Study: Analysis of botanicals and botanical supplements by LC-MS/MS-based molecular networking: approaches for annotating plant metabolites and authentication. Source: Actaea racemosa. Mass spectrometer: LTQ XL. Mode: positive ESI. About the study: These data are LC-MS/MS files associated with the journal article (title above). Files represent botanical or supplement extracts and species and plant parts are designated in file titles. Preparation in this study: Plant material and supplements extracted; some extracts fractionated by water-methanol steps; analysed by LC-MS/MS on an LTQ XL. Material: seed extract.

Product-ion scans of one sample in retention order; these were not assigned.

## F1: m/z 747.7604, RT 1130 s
729.4628 | 727
725.5811 | 38
704.9897 | 37
703.6967 | 1000
689.6105 | 32
687.5970 | 144
686.9759 | 40
685.7402 | 427
669.5598 | 70
661.5988 | 115
645.5688 | 41
643.5899 | 88
633.6519 | 48
625.5670 | 39
529.6337 | 59
511.5436 | 120
469.4292 | 55
451.4940 | 32

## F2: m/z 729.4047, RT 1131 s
711.5294 | 444
693.5035 | 14
685.6645 | 1000
684.9012 | 75
671.7307 | 13
669.5268 | 379
667.8735 | 52
651.5500 | 113
643.4911 | 15
625.5733 | 170
607.5229 | 26
567.7623 | 17
511.5907 | 75
510.5884 | 13
493.4449 | 67
475.5329 | 45
451.4712 | 79
433.4486 | 107

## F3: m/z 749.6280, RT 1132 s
731.6248 | 1000
705.5871 | 716
703.5391 | 80
691.8138 | 99
689.4324 | 461
687.5726 | 112
685.5110 | 54
678.6888 | 50
677.5615 | 214
671.3819 | 205
667.5443 | 68
663.5251 | 607
661.9473 | 121
631.7886 | 59
623.6514 | 71
513.4908 | 118
453.4417 | 178
435.3543 | 96

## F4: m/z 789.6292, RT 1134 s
771.6394 | 441
745.6459 | 1000
729.5740 | 30
727.6607 | 348
703.6232 | 15
685.5710 | 96
667.6938 | 20
571.6789 | 49
570.5113 | 14
553.5418 | 42

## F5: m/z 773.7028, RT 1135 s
755.5728 | 1000
753.6002 | 18
729.6081 | 610
713.6706 | 103
712.7690 | 14
711.6093 | 129
711.0019 | 27
695.6771 | 42
687.6411 | 20
669.5588 | 88
651.6551 | 35
555.5948 | 55
537.6627 | 17
519.5758 | 20

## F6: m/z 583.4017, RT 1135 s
565.4852 | 146
555.6719 | 53
547.6138 | 30
525.5284 | 56
521.6653 | 37
513.5920 | 28
511.5640 | 66
451.4830 | 1000
450.5380 | 77
449.4524 | 46
433.4700 | 755
415.4451 | 106
405.4506 | 48
335.3639 | 87
325.3712 | 31
309.3030 | 28
307.3242 | 33
289.1273 | 29

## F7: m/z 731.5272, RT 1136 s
713.5916 | 265
712.5196 | 28
687.6511 | 172
686.6215 | 68
673.5505 | 46
671.5932 | 1000
669.8688 | 17
653.6211 | 149
652.9438 | 23
627.6398 | 41
617.5644 | 34
513.5843 | 53
495.5983 | 99
477.5316 | 50
453.0014 | 44
435.5131 | 297
399.4171 | 58
218.9897 | 35

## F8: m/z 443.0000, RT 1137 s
425.3755 | 601
424.2664 | 250
413.3075 | 714
411.4964 | 238
407.3975 | 432
397.3672 | 164
391.8435 | 179
386.7891 | 213
384.9666 | 196
374.8717 | 208
370.0347 | 330
368.9738 | 1000
343.3208 | 161
341.2846 | 159
332.2848 | 138
323.2045 | 184
298.3337 | 129
272.0968 | 146

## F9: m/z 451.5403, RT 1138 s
433.4487 | 1000
415.4421 | 216
393.3651 | 51
391.3977 | 58
379.3723 | 101
377.2721 | 91
365.3158 | 38
363.1694 | 53
345.3545 | 37
335.2741 | 71
327.3188 | 39
321.3251 | 52
307.3135 | 40
293.2783 | 55
291.3378 | 40
275.3140 | 44
251.2842 | 41
239.1718 | 38

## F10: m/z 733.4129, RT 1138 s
715.7510 | 1000
714.8425 | 244
689.8363 | 97
688.6944 | 90
687.7187 | 50
675.6765 | 89
673.5600 | 536
672.6366 | 743
671.5698 | 53
655.4785 | 241
654.6034 | 84
496.7100 | 45
454.4240 | 102
453.3385 | 35
437.4064 | 250
418.5074 | 63
417.4392 | 55
218.9354 | 32

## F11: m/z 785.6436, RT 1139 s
767.5540 | 333
741.5108 | 776
725.6169 | 226
723.5644 | 20
699.6445 | 43
681.5748 | 328
663.6273 | 10
639.6590 | 19
621.7001 | 42
567.5829 | 1000
549.6358 | 30
507.5576 | 123
489.5416 | 12

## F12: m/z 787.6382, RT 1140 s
769.6183 | 277
744.3264 | 10
743.5597 | 1000
727.5705 | 498
725.6148 | 150
701.5488 | 53
685.7299 | 12
683.6243 | 455
665.7034 | 22
641.5747 | 13
625.7271 | 10
623.6138 | 39
569.5067 | 457
551.4986 | 129
509.5102 | 41
491.5615 | 15

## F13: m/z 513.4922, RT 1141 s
495.5256 | 707
477.5040 | 85
453.4929 | 1000
439.9188 | 26
435.4549 | 817
413.4858 | 50
399.4110 | 215
395.4376 | 35
381.4565 | 398
379.2775 | 44
363.4034 | 103
361.3171 | 31
355.3179 | 32
333.3871 | 30
313.2338 | 25
257.0144 | 34
241.2269 | 25
177.2008 | 24

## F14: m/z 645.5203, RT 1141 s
627.6542 | 442
586.5773 | 35
585.5003 | 1000
583.6055 | 25
567.5963 | 129
531.4352 | 105
513.4282 | 111
495.4381 | 333
477.5351 | 128
453.3179 | 246
435.4153 | 581
433.4003 | 25
417.4525 | 253
381.4398 | 44
379.4056 | 27
363.3867 | 27
361.4466 | 42
351.4042 | 25

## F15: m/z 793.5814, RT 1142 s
775.5905 | 45
771.4651 | 28
757.7045 | 12
750.3912 | 19
749.4179 | 743
727.5753 | 16
725.7006 | 21
721.5483 | 14
707.6360 | 220
689.6786 | 22
667.6490 | 1000
647.6611 | 10
631.5264 | 10
625.7576 | 10

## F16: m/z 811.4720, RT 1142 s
802.5736 | 66
793.5666 | 61
781.3170 | 63
767.5621 | 574
766.8337 | 50
753.7762 | 40
751.4658 | 167
743.5513 | 108
725.5559 | 839
709.4825 | 49
707.7650 | 56
685.6403 | 1000
667.6121 | 85
643.5732 | 368
635.5550 | 42
627.5681 | 129
593.6353 | 71
585.6424 | 116

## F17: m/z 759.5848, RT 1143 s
741.5792 | 55
737.0909 | 16
727.6950 | 10
715.6263 | 309
713.6419 | 11
701.5806 | 1000
699.5958 | 38
697.6089 | 20
685.5207 | 10
655.5867 | 42
643.6661 | 228
641.6650 | 13
589.7586 | 10
541.4778 | 19
493.5617 | 26
449.3525 | 13
419.7823 | 12

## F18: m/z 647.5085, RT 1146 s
629.4847 | 68
587.6362 | 1000
586.5709 | 86
585.5482 | 59
569.5161 | 121
551.5915 | 32
533.3486 | 48
497.4944 | 143
495.4799 | 33
479.5454 | 155
455.4689 | 114
454.4619 | 28
436.5142 | 132
435.3806 | 94
419.5117 | 225
417.4735 | 82
401.6559 | 38
362.8999 | 34

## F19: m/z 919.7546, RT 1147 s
902.8637 | 54
901.6896 | 755
883.4702 | 53
875.6824 | 819
861.5408 | 49
859.5375 | 36
857.7125 | 371
831.5341 | 54
815.7223 | 72
801.8061 | 34
793.5646 | 36
787.5881 | 75
751.5558 | 45
749.6689 | 42
685.5512 | 82
569.5863 | 1000
551.6797 | 543
536.4790 | 111

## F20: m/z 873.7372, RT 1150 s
855.5916 | 471
837.4249 | 41
829.6203 | 604
813.5980 | 1000
811.5555 | 156
795.7446 | 105
787.7231 | 42
785.6376 | 327
777.5157 | 38
769.4903 | 328
767.7712 | 93
751.5936 | 77
743.5471 | 42
725.6138 | 147
707.7921 | 64
569.6354 | 447
551.5684 | 130
509.5576 | 40

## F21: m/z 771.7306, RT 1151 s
753.6264 | 1000
728.6548 | 17
727.6014 | 865
711.6304 | 234
709.6557 | 372
703.7025 | 60
693.5939 | 43
691.6360 | 20
685.6985 | 50
667.6718 | 253
649.6100 | 86
639.7339 | 17
625.6805 | 17
607.6109 | 24
553.5229 | 242
535.5618 | 85
517.6165 | 37
493.4763 | 18

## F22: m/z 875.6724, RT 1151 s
860.8885 | 28
857.5994 | 1000
831.6234 | 865
817.6317 | 29
815.7241 | 273
815.0421 | 34
813.6634 | 347
807.6396 | 30
797.7449 | 34
789.5565 | 31
787.6183 | 416
771.7375 | 66
769.7643 | 139
753.6127 | 44
745.7717 | 30
727.5964 | 112
571.7019 | 45
553.5236 | 152

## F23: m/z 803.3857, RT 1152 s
785.7141 | 1000
775.4246 | 50
767.2731 | 40
759.7591 | 984
759.0988 | 191
745.6243 | 118
743.6254 | 244
741.6207 | 341
725.7180 | 124
719.7344 | 41
717.6235 | 50
715.6985 | 120
701.5916 | 52
699.5745 | 182
685.6197 | 54
585.6907 | 77
567.4722 | 60
549.5641 | 44

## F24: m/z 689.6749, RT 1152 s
671.5374 | 604
653.6722 | 54
645.6012 | 294
629.8194 | 63
629.2157 | 79
627.5900 | 90
617.6254 | 108
453.4801 | 1000
434.9176 | 47
417.4934 | 199
383.4315 | 96
381.4009 | 78
365.3707 | 77
347.3553 | 75
345.3028 | 43
309.3040 | 34
293.3546 | 34
201.1217 | 38

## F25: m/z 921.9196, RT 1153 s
904.7847 | 17
903.6844 | 1000
885.4547 | 14
878.6902 | 21
877.6846 | 884
875.6271 | 12
861.6381 | 28
860.7626 | 29
859.6374 | 869
835.6196 | 25
817.6616 | 47
799.7930 | 25
795.6233 | 23
789.4562 | 22
745.5714 | 11
571.6053 | 10
553.6000 | 28

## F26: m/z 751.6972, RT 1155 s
733.4239 | 12
707.5255 | 253
665.5522 | 1000
647.7673 | 10
625.5600 | 727

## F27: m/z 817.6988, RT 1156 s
799.6284 | 724
798.3961 | 136
795.4333 | 66
788.4760 | 46
785.6962 | 53
773.6879 | 665
757.6512 | 1000
755.5789 | 394
739.6699 | 147
731.7108 | 46
729.7762 | 70
713.6913 | 110
695.4852 | 41
599.5942 | 375
581.5662 | 127
569.4981 | 643
551.6354 | 175
452.7056 | 48

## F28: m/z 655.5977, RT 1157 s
637.4933 | 326
623.3105 | 48
611.6829 | 71
597.7182 | 75
595.6545 | 87
583.5422 | 36
570.7510 | 28
569.4749 | 373
565.4641 | 65
555.4084 | 83
536.6185 | 42
535.6804 | 73
527.6006 | 31
523.8541 | 38
494.7027 | 45
493.6690 | 201
475.4943 | 1000
340.3006 | 33

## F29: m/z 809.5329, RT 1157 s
787.2831 | 19
765.4689 | 1000
751.6808 | 16
749.6486 | 23
723.6252 | 459
705.5278 | 56
683.5684 | 358
665.4822 | 17
663.6967 | 17
647.6174 | 18
641.5751 | 80
633.6180 | 25
625.6137 | 79
623.6733 | 17
583.5823 | 23

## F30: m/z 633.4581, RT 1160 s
622.2231 | 45
615.5253 | 229
604.4226 | 46
603.5381 | 50
597.3946 | 53
575.6921 | 44
573.5662 | 36
559.5689 | 154
471.4194 | 197
453.4030 | 1000
435.4696 | 758
417.3526 | 251
395.3578 | 89
367.3790 | 115
349.3251 | 86
341.3735 | 59
339.3886 | 65
323.3585 | 85
